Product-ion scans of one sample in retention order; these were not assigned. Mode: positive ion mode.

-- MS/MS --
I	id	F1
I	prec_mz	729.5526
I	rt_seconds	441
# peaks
ion 664.4854: 12
ion 663.4830: 38
ion 315.2970: 8
ion 270.3228: 18
ion 221.1450: 11
ion 183.2170: 20
ion 178.1200: 8
ion 177.1170: 46
ion 134.0931: 8
ion 133.0894: 100
ion 117.0936: 11
ion 113.1366: 9
ion 89.0624: 61
ion 85.1042: 9

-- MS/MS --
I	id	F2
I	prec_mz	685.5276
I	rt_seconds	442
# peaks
ion 682.4621: 8
ion 619.4550: 17
ion 315.2980: 6
ion 271.2712: 6
ion 221.1445: 9
ion 183.2157: 13
ion 177.1173: 40
ion 134.0932: 8
ion 133.0900: 100
ion 127.1516: 6
ion 117.0939: 9
ion 89.0625: 67
ion 87.0472: 8
ion 85.1041: 14

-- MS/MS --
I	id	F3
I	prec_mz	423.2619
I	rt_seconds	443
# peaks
ion 237.0596: 4
ion 199.0056: 15
ion 181.9982: 5
ion 180.9949: 100
ion 162.9838: 34
ion 152.9991: 46
ion 134.9879: 11
ion 89.0628: 2

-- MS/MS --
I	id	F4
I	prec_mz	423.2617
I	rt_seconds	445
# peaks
ion 237.0590: 4
ion 199.0057: 15
ion 181.9985: 5
ion 180.9948: 100
ion 162.9837: 35
ion 152.9991: 47
ion 134.9878: 12
ion 89.0622: 2

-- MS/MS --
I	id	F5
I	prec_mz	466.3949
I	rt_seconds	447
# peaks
ion 463.3082: 6
ion 399.3351: 5
ion 283.1820: 9
ion 239.1561: 7
ion 195.1282: 5
ion 177.1171: 16
ion 133.0893: 77
ion 111.1197: 5
ion 107.0716: 4
ion 97.1033: 6
ion 89.0621: 100
ion 87.0449: 4
ion 85.1039: 17
ion 71.0884: 11

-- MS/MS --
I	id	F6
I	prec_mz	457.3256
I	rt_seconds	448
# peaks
ion 457.3268: 100
ion 455.3483: 6
ion 439.3294: 1
ion 400.3229: 1
ion 399.3177: 3
ion 275.1170: 2
ion 189.1734: 1
ion 147.1185: 1
ion 133.1031: 1
ion 123.1208: 1
ion 123.0856: 1
ion 121.1020: 1
ion 119.0891: 1
ion 109.1034: 1

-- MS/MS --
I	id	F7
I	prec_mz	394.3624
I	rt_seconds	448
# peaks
ion 391.7676: 10
ion 377.3364: 18
ion 196.1344: 11
ion 195.1277: 90
ion 177.1179: 13
ion 151.1020: 19
ion 143.0904: 7
ion 134.0941: 7
ion 133.0891: 91
ion 107.0749: 10
ion 97.1043: 10
ion 89.0620: 100
ion 85.1036: 31
ion 71.0875: 32

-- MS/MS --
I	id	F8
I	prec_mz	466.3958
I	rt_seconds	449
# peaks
ion 463.3170: 7
ion 399.3296: 5
ion 283.1813: 13
ion 239.1557: 8
ion 183.2157: 9
ion 177.1171: 31
ion 151.1018: 6
ion 134.0918: 7
ion 133.0893: 85
ion 97.1048: 5
ion 89.0624: 100
ion 85.1037: 30
ion 83.0871: 5
ion 71.0882: 10

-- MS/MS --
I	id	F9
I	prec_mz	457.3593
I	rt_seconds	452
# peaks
ion 457.3597: 100
ion 455.3607: 4
ion 438.3541: 1
ion 437.3510: 4
ion 399.3192: 3
ion 247.1747: 2
ion 233.1596: 3
ion 231.1793: 1
ion 230.1674: 1
ion 229.1640: 6
ion 215.1488: 2
ion 207.1798: 7
ion 189.1698: 4
ion 135.1210: 1

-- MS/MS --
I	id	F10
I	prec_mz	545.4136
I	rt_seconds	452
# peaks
ion 545.4133: 100
ion 543.3959: 2
ion 503.3361: 1
ion 487.3755: 1

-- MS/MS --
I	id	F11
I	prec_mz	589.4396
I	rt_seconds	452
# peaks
ion 589.4412: 100
ion 587.4231: 3
ion 551.3448: 1
ion 410.3585: 1
ion 409.3534: 2

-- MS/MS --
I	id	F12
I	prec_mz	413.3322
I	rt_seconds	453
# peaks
ion 413.3329: 100
ion 411.3728: 1
ion 411.3149: 1
ion 395.3775: 1
ion 355.2895: 1
ion 213.1705: 1
ion 199.1542: 1
ion 159.1243: 1
ion 145.1067: 1
ion 131.0894: 1

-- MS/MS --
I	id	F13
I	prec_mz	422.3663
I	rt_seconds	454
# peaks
ion 239.1526: 23
ion 195.1273: 11
ion 183.2151: 7
ion 180.9948: 10
ion 177.1176: 28
ion 152.9995: 6
ion 151.1006: 8
ion 147.1194: 5
ion 134.0928: 7
ion 133.0890: 76
ion 89.0625: 100
ion 85.1035: 15
ion 73.0668: 5
ion 71.0871: 7

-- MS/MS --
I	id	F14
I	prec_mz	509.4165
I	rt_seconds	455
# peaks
ion 507.3789: 35
ion 507.3320: 43
ion 507.2495: 12
ion 506.3397: 19
ion 443.3378: 12
ion 327.2122: 12
ion 283.1810: 24
ion 209.1198: 12
ion 177.1148: 39
ion 175.1511: 13
ion 133.0899: 100
ion 89.0625: 98
ion 85.1032: 17
ion 71.0882: 13

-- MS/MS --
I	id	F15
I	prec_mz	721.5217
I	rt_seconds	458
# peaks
ion 721.5213: 100
ion 719.4941: 2
ion 719.4565: 2
ion 718.4776: 1
ion 133.0877: 1

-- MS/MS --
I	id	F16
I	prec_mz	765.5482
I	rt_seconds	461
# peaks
ion 765.5486: 100
ion 763.5115: 1

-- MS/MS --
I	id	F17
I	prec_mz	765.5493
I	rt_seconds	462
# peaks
ion 765.5478: 100
ion 763.5238: 1
ion 763.4863: 1
ion 762.5511: 1

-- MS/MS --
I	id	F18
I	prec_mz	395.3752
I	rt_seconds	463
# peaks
ion 395.3760: 68
ion 213.1698: 22
ion 173.1371: 28
ion 161.1362: 23
ion 159.1207: 100
ion 157.1042: 26
ion 147.1208: 49
ion 145.1045: 91
ion 133.1047: 47
ion 131.0883: 37
ion 109.1041: 23
ion 107.0876: 24
ion 95.0875: 36
ion 81.0714: 25

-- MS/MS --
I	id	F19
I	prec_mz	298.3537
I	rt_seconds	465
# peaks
ion 298.3545: 100
ion 257.2722: 4
ion 256.2712: 17
ion 71.0858: 4

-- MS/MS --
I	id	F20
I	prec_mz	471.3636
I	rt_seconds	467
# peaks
ion 469.3562: 19
ion 454.3471: 35
ion 453.3451: 100
ion 435.3330: 8
ion 426.3547: 10
ion 425.3527: 31
ion 407.3393: 8
ion 384.3408: 14
ion 383.3386: 35
ion 367.3062: 7
ion 363.1798: 12
ion 307.1151: 17
ion 251.0510: 14
ion 229.1657: 8

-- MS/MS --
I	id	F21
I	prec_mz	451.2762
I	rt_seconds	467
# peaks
ion 451.2757: 100
ion 449.3308: 22
ion 449.3047: 15
ion 448.3188: 8
ion 435.3370: 14
ion 425.3477: 14
ion 395.2061: 10
ion 383.3387: 14
ion 239.1569: 8
ion 233.1594: 9
ion 205.1627: 14
ion 133.0897: 10
ion 109.1038: 8
ion 89.0615: 10

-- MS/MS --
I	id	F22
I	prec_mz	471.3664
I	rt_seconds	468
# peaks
ion 469.3441: 19
ion 454.3484: 38
ion 453.3451: 100
ion 435.3301: 11
ion 426.3512: 19
ion 425.3490: 38
ion 384.3423: 13
ion 383.3419: 35
ion 367.3065: 8
ion 363.1816: 34
ion 307.1165: 37
ion 251.0526: 34
ion 97.0670: 8
ion 95.0885: 8

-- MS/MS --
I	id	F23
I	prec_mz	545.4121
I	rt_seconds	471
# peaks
ion 545.4130: 100
ion 543.3990: 1
ion 543.3365: 1
ion 542.3774: 1
ion 456.3896: 1
ion 447.3018: 1
ion 389.2596: 1
ion 331.2144: 1
ion 117.0925: 1

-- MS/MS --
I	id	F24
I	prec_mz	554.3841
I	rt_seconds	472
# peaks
ion 554.3837: 100
ion 552.3901: 4
ion 551.3943: 16
ion 551.2950: 2
ion 389.2718: 1
ion 327.2102: 2
ion 261.1478: 1
ion 201.1192: 2
ion 177.1167: 1
ion 175.1367: 1
ion 147.1176: 1
ion 133.0864: 3
ion 89.0622: 2

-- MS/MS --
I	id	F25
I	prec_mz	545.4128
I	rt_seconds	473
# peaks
ion 545.4125: 100
ion 543.3865: 1
ion 543.3503: 1

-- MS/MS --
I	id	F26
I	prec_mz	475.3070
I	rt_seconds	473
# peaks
ion 473.3818: 15
ion 473.3387: 8
ion 472.3795: 43
ion 472.3442: 15
ion 438.3515: 5
ion 437.3491: 15
ion 419.2415: 10
ion 364.1831: 27
ion 363.1797: 98
ion 308.1194: 20
ion 307.1154: 100
ion 252.0575: 10
ion 251.0514: 89
ion 147.1217: 5

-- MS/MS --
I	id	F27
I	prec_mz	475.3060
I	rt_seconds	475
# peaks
ion 473.3811: 9
ion 473.3358: 11
ion 472.3774: 34
ion 437.3509: 17
ion 428.3332: 7
ion 427.3285: 12
ion 419.2382: 8
ion 412.3373: 8
ion 364.1827: 28
ion 363.1789: 99
ion 308.1190: 20
ion 307.1147: 100
ion 252.0552: 11
ion 251.0518: 95

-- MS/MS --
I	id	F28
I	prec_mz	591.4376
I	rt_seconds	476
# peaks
ion 589.4396: 57
ion 429.3813: 4
ion 413.3759: 5
ion 412.3730: 33
ion 411.3698: 100

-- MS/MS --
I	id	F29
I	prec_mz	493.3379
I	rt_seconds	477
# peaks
ion 493.3378: 100
ion 491.3419: 15
ion 450.3508: 2
ion 450.3165: 3
ion 449.3174: 7
ion 441.2268: 3
ion 439.2056: 1
ion 419.2413: 3
ion 363.1790: 5
ion 307.1176: 4
ion 283.1798: 2
ion 177.1145: 2
ion 133.0891: 5
ion 89.0613: 5

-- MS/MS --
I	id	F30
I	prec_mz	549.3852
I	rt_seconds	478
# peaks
ion 549.3861: 100
ion 547.4173: 5
ion 547.3719: 6
ion 546.4148: 17
ion 545.4083: 1
ion 421.2268: 1
ion 381.1898: 1
ion 337.1085: 1
ion 243.1251: 1
ion 155.0698: 1

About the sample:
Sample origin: Homo sapiens
Instrument: impact
This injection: material: feces; extract: methanol-water (1:1); clinical group: healthy; method: C18 reverse phase, positive ESI, Bruker Maxis Impact
Study: SEED Grants - - Fecal
Keywords: GNPS, SEED Grants, Metabolomics, Fecal
